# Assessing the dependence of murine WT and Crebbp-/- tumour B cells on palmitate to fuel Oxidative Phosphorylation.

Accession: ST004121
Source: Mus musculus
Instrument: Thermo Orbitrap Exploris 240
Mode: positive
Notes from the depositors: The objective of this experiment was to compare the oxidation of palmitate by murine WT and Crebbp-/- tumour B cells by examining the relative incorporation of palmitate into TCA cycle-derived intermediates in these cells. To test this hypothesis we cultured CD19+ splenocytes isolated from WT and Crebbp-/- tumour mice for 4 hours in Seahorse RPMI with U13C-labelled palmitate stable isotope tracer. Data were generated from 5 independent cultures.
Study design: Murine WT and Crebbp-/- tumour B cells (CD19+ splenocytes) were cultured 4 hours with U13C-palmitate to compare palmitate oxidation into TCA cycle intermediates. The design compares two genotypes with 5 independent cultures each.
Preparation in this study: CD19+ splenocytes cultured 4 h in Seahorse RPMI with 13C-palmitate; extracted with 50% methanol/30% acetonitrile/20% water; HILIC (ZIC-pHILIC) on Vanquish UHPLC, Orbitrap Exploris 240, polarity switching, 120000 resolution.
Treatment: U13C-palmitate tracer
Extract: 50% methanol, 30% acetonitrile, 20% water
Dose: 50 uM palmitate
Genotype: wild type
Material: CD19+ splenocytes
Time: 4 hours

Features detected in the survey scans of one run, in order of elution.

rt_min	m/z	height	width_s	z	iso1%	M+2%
8.09	193.663	4.5e4	6	-	-	-
8.09	89.071	4.4e4	10	-	-	-
8.11	153.077	9.2e5	6	-	-	-
8.11	118.086	7.7e5	6	-	-	-
8.11	513.139	1.2e5	8	-	-	-
8.11	212.052	1.0e5	58	-	-	-
8.11	340.081	5.9e4	19	-	-	-
8.11	493.091	5.5e4	9	-	-	-
8.11	185.117	5.2e4	52	-	-	-
8.11	543.157	4.6e4	9	-	-	-
8.12	855.741	1.3e5	6	2	73	-
8.12	330.079	7.4e4	8	-	-	-
8.12	177.033	7.2e4	18	-	-	-
8.12	364.165	6.6e4	13	-	-	-
8.12	361.183	6.0e4	8	-	-	-
8.12	335.090	5.9e4	12	-	-	-
8.12	768.123	4.8e4	6	-	-	-
8.12	477.114	4.5e4	4	-	-	-
8.14	384.221	1.3e5	75	-	-	-
8.14	212.076	6.3e4	27	-	-	-
8.14	168.044	5.4e4	5	-	-	-
8.14	223.116	4.9e4	17	-	-	-
8.15	106.050	7.3e5	5	-	-	-
8.15	212.109	8.2e4	23	-	-	-
8.15	157.097	7.4e4	47	-	-	-
8.15	255.232	6.8e4	22	-	-	-
8.15	226.993	6.6e4	27	-	-	-
8.15	425.363	5.7e4	101	-	-	-
8.15	213.185	4.4e4	31	-	-	-
8.17	76.039	4.0e5	8	-	-	-
8.17	196.080	8.8e4	33	-	-	-
8.17	335.067	8.6e4	11	-	-	-
8.17	317.083	7.9e4	7	-	-	-
8.17	855.942	6.9e4	7	-	-	-
8.17	195.034	6.8e4	13	-	-	-
8.17	381.130	6.3e4	13	-	-	-
8.17	319.090	6.0e4	8	-	-	-
8.17	492.238	5.9e4	28	-	-	-
8.17	339.077	5.2e4	6	-	-	-
8.17	236.128	5.2e4	77	-	-	-
8.17	299.160	4.9e4	64	-	-	-
8.19	361.155	4.6e5	11	-	-	-
8.19	88.058	8.5e4	9	-	-	-
8.19	403.112	8.4e4	13	-	-	-
8.19	238.107	7.6e4	20	-	-	-
8.19	106.069	7.0e4	11	-	-	-
8.19	341.084	5.1e4	7	-	-	-
8.19	230.175	4.8e4	27	-	-	-
8.19	355.115	4.6e4	12	-	-	-
8.19	405.191	4.4e4	16	-	-	-
8.19	240.171	4.3e4	94	-	-	-
8.20	84.045	8.9e5	11	-	-	-
8.20	102.055	8.8e5	11	-	-	-
8.20	359.148	8.6e5	11	1	36	-
8.20	131.053	5.0e5	11	-	-	-
8.20	134.063	3.4e5	11	-	-	-
8.20	85.048	3.4e5	10	-	-	-
8.20	86.051	3.2e5	11	-	-	-
8.20	192.024	3.0e5	13	1	18	-
8.20	103.058	2.4e5	9	-	-	-
8.20	362.158	2.0e5	11	-	-	-
8.20	135.067	1.6e5	12	-	-	-
8.20	363.162	1.6e5	10	-	-	-
8.20	170.042	1.5e5	8	-	-	-
8.20	530.271	8.8e4	9	-	-	-
8.20	225.185	6.5e4	33	-	-	-
8.20	290.072	6.5e4	12	-	-	-
8.20	483.124	6.0e4	6	-	-	-
8.20	172.049	5.9e4	7	-	-	-
8.20	484.127	5.7e4	6	-	-	-
8.20	199.169	5.2e4	101	-	-	-
8.20	405.173	5.2e4	15	-	-	-
8.20	405.119	4.9e4	9	-	-	-
8.20	314.269	4.5e4	12	-	-	-
8.22	214.099	6.6e5	38	-	-	-
8.22	216.063	4.7e5	8	-	-	-
8.22	104.062	2.6e5	11	-	-	-
8.22	87.055	1.9e5	8	-	-	-
8.22	105.065	1.8e5	8	-	-	-
8.22	226.038	1.1e5	10	-	-	-
8.22	449.133	9.7e4	7	-	-	-
8.22	333.061	8.7e4	8	-	-	-
8.22	227.034	6.5e4	24	-	-	-
8.22	296.117	6.5e4	16	-	-	-
8.22	216.123	6.3e4	32	-	-	-
8.22	482.121	6.1e4	5	-	-	-
8.22	425.188	5.4e4	19	-	-	-
8.22	186.222	5.2e4	7	-	-	-
8.22	226.159	4.5e4	69	-	-	-
8.23	250.051	9.7e5	91	1	9	8
8.23	212.090	6.2e5	6	-	-	-
8.23	238.045	1.7e5	9	-	-	-
8.23	148.057	1.6e5	9	-	-	-
8.23	427.151	1.6e5	7	-	-	-
8.23	149.058	1.1e5	9	-	-	-
8.23	370.234	9.6e4	40	-	-	-
8.23	149.060	8.0e4	9	-	-	-
8.23	380.174	6.3e4	32	-	-	-
8.23	314.179	5.6e4	36	-	-	-
8.23	422.185	5.4e4	41	-	-	-
8.25	132.057	8.6e5	5	-	-	-
8.25	212.089	6.0e5	23	-	-	-
8.26	178.123	2.2e5	87	-	-	-
8.26	142.086	7.1e4	83	-	-	-
8.26	196.038	5.8e4	14	-	-	-
8.26	199.133	4.8e4	4	-	-	-
8.28	329.149	8.4e5	8	1	12	-
8.28	353.109	9.4e4	14	-	-	-
8.28	309.129	7.7e4	9	-	-	-
8.28	149.023	5.4e4	36	-	-	-
8.29	228.037	6.6e4	8	-	-	-
8.31	136.052	8.3e5	4	-	-	-
8.32	137.055	7.4e5	5	-	-	-
8.32	325.610	1.1e5	13	-	-	-
8.32	513.139	1.0e5	11	-	-	-
8.32	505.222	6.0e4	22	-	-	-
8.32	119.058	5.0e4	7	-	-	-
8.32	110.071	4.4e4	8	-	-	-
8.34	417.143	3.8e5	8	1	12	-
8.34	389.121	1.7e5	6	-	-	-
8.34	339.108	9.6e4	7	-	-	-
8.34	184.038	8.9e4	11	-	-	-
8.34	377.151	8.5e4	6	-	-	-
8.34	587.249	8.3e4	20	-	-	-
8.34	156.042	6.5e4	8	-	-	-
8.34	363.082	6.4e4	7	-	-	-
8.34	531.137	6.4e4	16	-	-	-
8.34	350.588	6.0e4	6	-	-	-
8.34	495.121	5.8e4	9	-	-	-
8.34	133.061	5.7e4	12	-	-	-
8.34	182.190	5.7e4	32	-	-	-
8.34	424.363	4.3e4	10	-	-	-
8.35	473.139	4.1e5	8	1	18	-
8.35	427.106	3.8e5	6	1	10	-
8.35	284.033	3.3e5	11	-	-	-
8.35	185.071	2.7e5	9	-	-	-
8.35	311.599	1.6e5	6	-	-	-
8.35	86.097	8.3e4	8	-	-	-
8.35	297.588	7.2e4	6	-	-	-
8.35	286.201	6.9e4	69	-	-	-
8.35	612.182	6.8e4	11	-	-	-
8.35	606.249	6.6e4	8	-	-	-
8.35	383.204	5.4e4	37	-	-	-
8.35	243.149	5.2e4	11	-	-	-
8.37	138.058	4.9e5	5	-	-	-
8.37	263.050	2.8e5	9	-	-	-
8.37	222.029	1.4e5	11	-	-	-
8.37	125.000	9.1e4	7	-	-	-
8.37	269.248	7.0e4	31	-	-	-
8.37	180.102	5.4e4	47	-	-	-
8.37	364.085	4.9e4	5	-	-	-
8.37	846.759	4.9e4	7	-	-	-
8.37	258.153	4.9e4	16	-	-	-
8.37	465.984	4.6e4	13	-	-	-
8.39	193.161	1.7e5	7	2	29	-
8.39	361.075	1.1e5	9	-	-	-
8.39	339.093	1.0e5	9	-	-	-
8.39	425.045	7.4e4	14	-	-	-
8.39	212.139	6.8e4	7	-	-	-
8.39	270.148	5.1e4	10	-	-	-
8.39	246.156	4.9e4	10	-	-	-
8.39	144.066	4.7e4	9	-	-	-
8.40	184.077	8.7e5	6	-	-	-
8.40	184.079	4.2e5	6	-	-	-
8.40	162.076	2.4e5	7	-	-	-
8.40	551.116	6.3e4	10	-	-	-
8.40	341.100	5.6e4	8	-	-	-
8.40	444.002	5.1e4	12	-	-	-
8.40	363.999	4.9e4	9	-	-	-
8.42	340.028	5.2e5	11	-	-	-
8.42	308.039	8.5e4	9	-	-	-
8.42	306.033	7.1e4	11	-	-	-
8.42	212.110	6.6e4	12	-	-	-
8.42	176.103	5.3e4	10	-	-	-
8.42	438.067	5.3e4	5	-	-	-
8.42	323.175	5.2e4	13	-	-	-
8.42	392.107	4.8e4	14	-	-	-
8.42	329.018	4.3e4	9	-	-	-
8.43	116.034	3.2e5	10	-	-	-
8.43	89.043	3.1e5	8	-	-	-
8.43	90.046	3.0e5	8	-	-	-
8.43	118.041	1.4e5	11	-	-	-
8.43	117.038	1.3e5	9	-	-	-
8.43	305.029	1.1e5	12	-	-	-
8.43	119.044	8.6e4	8	-	-	-
8.43	366.024	7.7e4	13	-	-	-
8.43	156.027	7.4e4	10	-	-	-
8.43	76.030	6.5e4	8	-	-	-
8.43	214.029	5.9e4	11	-	-	-
8.43	283.165	5.5e4	52	-	-	-
8.43	322.018	5.3e4	9	-	-	-
8.43	201.112	5.1e4	36	-	-	-
8.43	225.123	5.0e4	15	-	-	-
8.43	312.105	4.9e4	13	-	-	-
8.43	264.159	4.8e4	32	-	-	-
8.43	425.099	4.7e4	5	-	-	-
8.43	239.201	4.6e4	15	-	-	-
8.43	289.139	4.3e4	55	-	-	-
8.45	88.039	7.1e5	9	-	-	-
8.45	307.036	1.4e5	10	-	-	-
8.45	91.050	1.1e5	10	-	-	-
8.45	179.012	1.1e5	13	-	-	-
8.45	441.077	8.1e4	6	-	-	-
8.45	345.133	7.9e4	9	-	-	-
8.45	290.072	6.8e4	13	-	-	-
8.45	442.080	6.5e4	6	-	-	-
8.45	391.103	5.6e4	13	-	-	-
8.45	158.081	5.3e4	63	-	-	-
8.46	178.009	3.3e5	17	-	-	-
8.46	181.019	1.3e5	17	-	-	-
8.46	74.024	1.2e5	10	-	-	-
8.46	212.023	1.1e5	9	-	-	-
8.46	309.043	7.1e4	8	-	-	-
8.46	440.074	6.1e4	6	-	-	-
8.46	384.115	5.8e4	7	-	-	-
8.46	443.084	5.8e4	6	-	-	-
8.46	318.177	5.6e4	11	-	-	-
8.46	182.022	4.8e4	12	-	-	-
8.46	123.092	4.8e4	112	-	-	-
8.48	183.053	7.7e4	8	-	-	-
8.48	333.028	5.4e4	7	-	-	-
8.48	289.052	5.2e4	10	-	-	-
8.48	349.074	4.7e4	21	-	-	-
8.48	226.107	4.6e4	21	-	-	-
8.48	313.041	4.5e4	5	-	-	-
8.49	95.061	8.4e5	16	-	-	-
8.49	637.136	1.9e5	7	-	-	-
8.49	180.015	1.8e5	17	-	-	-
8.49	212.107	1.1e5	48	-	-	-
8.49	389.097	9.6e4	20	-	-	-
8.49	271.227	5.6e4	14	-	-	-
8.49	154.044	5.6e4	6	-	-	-
8.49	291.059	5.4e4	8	-	-	-
8.49	85.076	5.3e4	9	-	-	-
8.49	263.146	5.2e4	32	-	-	-
8.49	425.363	5.0e4	5	-	-	-
8.49	255.196	4.5e4	7	-	-	-
8.51	358.122	3.7e5	8	1	13	-
8.51	193.161	1.5e5	7	-	-	-
8.51	538.162	6.7e4	77	-	-	-
8.51	170.129	4.7e4	67	-	-	-
8.53	336.140	2.8e5	8	-	-	-
8.53	245.113	1.0e5	9	-	-	-
8.53	434.039	6.1e4	30	-	-	-
8.53	213.018	5.4e4	24	-	-	-
8.53	209.154	4.4e4	130	-	-	-
8.59	260.074	4.4e4	7	-	-	-
8.59	228.037	4.4e4	14	-	-	-
8.62	261.121	1.3e5	29	-	-	-
8.62	450.158	9.5e4	9	-	-	-
8.62	245.074	7.9e4	9	-	-	-
8.62	888.788	5.4e4	12	3	151	-
8.62	400.887	5.3e4	16	-	-	-
8.62	209.069	5.2e4	31	-	-	-
8.65	161.107	6.7e5	234	-	-	-
8.67	139.018	1.5e5	34	-	-	-
8.67	489.115	9.6e4	8	-	-	-
8.67	335.158	6.8e4	25	-	-	-
8.67	667.344	6.2e4	8	-	-	-
8.68	405.200	4.5e5	32	-	-	-
8.68	502.728	5.4e4	26	-	-	-
8.68	205.082	4.6e4	12	-	-	-
8.70	560.079	1.3e5	8	-	-	-
8.70	406.691	9.6e4	9	-	-	-
8.70	421.174	7.3e4	34	-	-	-
8.70	866.608	6.1e4	10	-	-	-
8.70	269.247	5.1e4	84	-	-	-
8.71	231.098	2.3e5	10	-	-	-
8.71	92.071	8.9e4	42	-	-	-
8.73	866.684	9.0e4	14	-	-	-
8.73	866.917	8.2e4	7	-	-	-
8.73	252.049	6.0e4	38	-	-	-
8.73	397.686	4.5e4	29	-	-	-
8.74	193.095	1.7e5	34	-	-	-
8.74	212.034	6.5e4	24	-	-	-
8.74	804.706	6.4e4	6	-	-	-
8.74	238.107	6.2e4	36	-	-	-
8.74	834.165	4.8e4	8	-	-	-
8.76	406.189	2.2e5	32	-	-	-
8.76	123.040	1.3e5	36	-	-	-
8.76	325.043	8.5e4	9	-	-	-
8.76	511.733	7.2e4	13	-	-	-
8.76	275.091	6.9e4	23	-	-	-
8.76	582.273	6.7e4	26	-	-	-
8.76	274.057	5.5e4	24	-	-	-
8.78	118.086	7.1e5	21	-	-	-
8.79	95.061	9.1e5	22	-	-	-
8.79	194.085	7.1e5	8	-	-	-
8.79	191.066	5.8e4	9	-	-	-
8.81	256.059	7.1e4	24	-	-	-
8.81	296.064	6.0e4	7	-	-	-
8.82	600.284	7.5e4	34	-	-	-
8.82	96.957	7.3e4	24	-	-	-
8.82	627.122	7.3e4	10	-	-	-
8.82	652.053	6.4e4	9	-	-	-
8.82	866.762	6.3e4	11	-	-	-
8.84	608.089	4.6e5	9	1	29	-
8.84	610.096	2.7e5	9	1	37	14
8.84	630.071	2.0e5	8	1	26	-
8.84	241.031	1.5e5	9	-	-	-
8.84	291.069	1.3e5	25	-	-	-
8.84	625.116	1.2e5	8	1	27	-
8.84	632.078	1.1e5	9	1	34	-
8.84	397.184	1.1e5	24	-	-	-
8.84	406.203	1.0e5	31	-	-	-
8.84	162.929	6.2e4	23	-	-	-
8.84	166.975	5.8e4	24	-	-	-
8.84	202.922	4.8e4	21	-	-	-
8.84	654.060	4.6e4	7	-	-	-
8.84	137.984	4.3e4	23	-	-	-
8.85	212.100	5.5e5	8	-	-	-
8.85	98.071	3.8e5	4	-	-	-
8.85	103.087	3.1e5	4	-	-	-
8.85	85.076	1.6e5	7	-	-	-
8.85	212.044	1.2e5	7	-	-	-
8.85	290.035	9.8e4	24	-	-	-
8.85	126.103	8.6e4	7	-	-	-
8.87	263.013	4.6e4	10	-	-	-
8.87	148.095	4.4e4	24	-	-	-
8.89	241.049	2.0e5	8	-	-	-
8.89	128.954	1.0e5	20	-	-	-
8.89	159.088	8.8e4	7	-	-	-
8.89	216.066	6.7e4	65	-	-	-
8.89	296.052	5.1e4	22	-	-	-
8.90	104.072	1.1e5	7	-	-	-
8.90	263.031	6.2e4	8	-	-	-
8.90	527.996	5.2e4	9	-	-	-
8.92	97.991	1.8e5	39	-	-	-
8.92	661.108	6.9e4	8	-	-	-
8.92	866.684	6.1e4	8	-	-	-
8.93	450.019	4.9e5	8	1	12	-
8.93	472.001	1.4e5	8	-	-	-
8.93	506.014	1.1e5	8	-	-	-
8.93	640.128	4.9e4	7	-	-	-
8.93	507.010	4.6e4	4	-	-	-
8.93	491.033	4.5e4	4	-	-	-
8.95	118.086	6.9e5	16	-	-	-
8.95	866.839	6.0e4	14	-	-	-
8.96	164.008	5.9e5	4	-	-	-
8.98	591.038	1.4e5	8	-	-	-
8.98	207.972	6.5e4	5	-	-	-
8.98	397.078	6.0e4	8	-	-	-
8.98	780.144	4.4e4	4	-	-	-
8.98	294.134	4.4e4	32	-	-	-
9.00	185.990	3.0e5	8	-	-	-
9.00	241.986	1.3e5	8	-	-	-
9.00	357.123	5.8e4	14	-	-	-
9.00	262.026	5.8e4	5	-	-	-
9.00	611.012	4.9e4	7	-	-	-
9.00	263.968	4.7e4	6	-	-	-
9.00	266.102	4.5e4	12	-	-	-
9.01	569.056	3.5e5	10	1	16	-
9.01	327.009	2.4e5	8	-	-	-
9.01	375.096	2.2e5	8	-	-	-
9.01	364.994	1.9e5	7	-	-	-
9.01	468.028	1.0e5	6	-	-	-
9.01	461.139	9.0e4	5	-	-	-
9.01	342.975	7.6e4	5	-	-	-
9.01	453.074	4.8e4	6	-	-	-
9.01	554.100	4.7e4	5	-	-	-
9.01	219.966	4.5e4	7	-	-	-
9.03	343.012	4.3e5	7	-	-	-
9.03	710.075	2.2e5	7	1	17	-
9.03	221.000	1.5e5	8	-	-	-
9.03	462.012	1.4e5	5	-	-	-
9.03	446.034	7.2e4	4	-	-	-
9.03	637.136	6.2e4	7	-	-	-
9.03	866.607	5.9e4	10	-	-	-
9.03	603.031	5.5e4	4	-	-	-
9.03	305.016	5.1e4	4	-	-	-
9.03	179.982	5.0e4	8	-	-	-
9.03	391.061	5.0e4	8	-	-	-
9.03	657.135	4.7e4	4	-	-	-
9.04	95.061	8.1e5	17	-	-	-
9.04	565.084	6.5e5	5	-	-	-
9.04	446.047	4.7e5	6	-	-	-
9.04	220.004	3.8e5	8	-	-	-
9.04	466.021	3.3e5	5	-	-	-
9.04	494.133	3.0e5	7	1	17	-
9.04	706.103	2.5e5	5	-	-	-
9.04	587.066	2.1e5	5	-	-	-
9.04	193.161	1.6e5	23	-	-	-
9.04	516.115	1.4e5	7	-	-	-
9.04	320.992	1.4e5	6	-	-	-
9.04	607.040	1.3e5	5	-	-	-
9.04	488.003	1.2e5	7	-	-	-
9.04	728.086	9.4e4	5	-	-	-
9.04	730.049	7.7e4	5	-	-	-
9.04	212.109	7.7e4	10	-	-	-
9.04	205.022	7.4e4	8	-	-	-
9.04	589.029	7.0e4	5	-	-	-
9.04	851.094	6.4e4	5	-	-	-
9.04	564.202	6.2e4	4	-	-	-
9.04	212.078	5.3e4	12	-	-	-
9.04	629.022	5.2e4	4	-	-	-
9.04	540.600	4.9e4	4	-	-	-
9.04	185.117	4.3e4	23	-	-	-
9.06	305.027	9.7e5	7	1	7	-
9.06	559.158	3.4e5	7	1	18	-
9.06	212.089	3.2e5	18	-	-	-
